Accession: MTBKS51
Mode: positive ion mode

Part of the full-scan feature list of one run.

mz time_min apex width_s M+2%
112.015 18.05 4.9e1 7 -
102.014 18.06 5.2e1 11 -
408.780 18.10 7.7e1 9 -
111.972 18.10 1.4e2 9 -
145.931 18.17 5.3e1 6 -
139.963 18.31 7.0e1 5 -
145.929 18.33 4.7e1 3 -
246.861 18.37 7.6e1 8 -
186.956 18.37 6.2e1 9 -
143.958 18.40 5.2e1 9 -
145.936 18.40 4.9e1 4 -
143.960 18.50 6.2e1 9 -
146.935 18.53 4.6e1 5 -
146.940 18.55 5.1e1 10 -
146.937 18.61 6.0e1 15 -
135.945 18.61 4.7e1 16 -
146.936 18.72 4.9e1 5 -
145.931 19.03 4.8e1 10 -
145.934 19.16 5.2e1 6 -
145.930 19.32 5.7e1 14 -
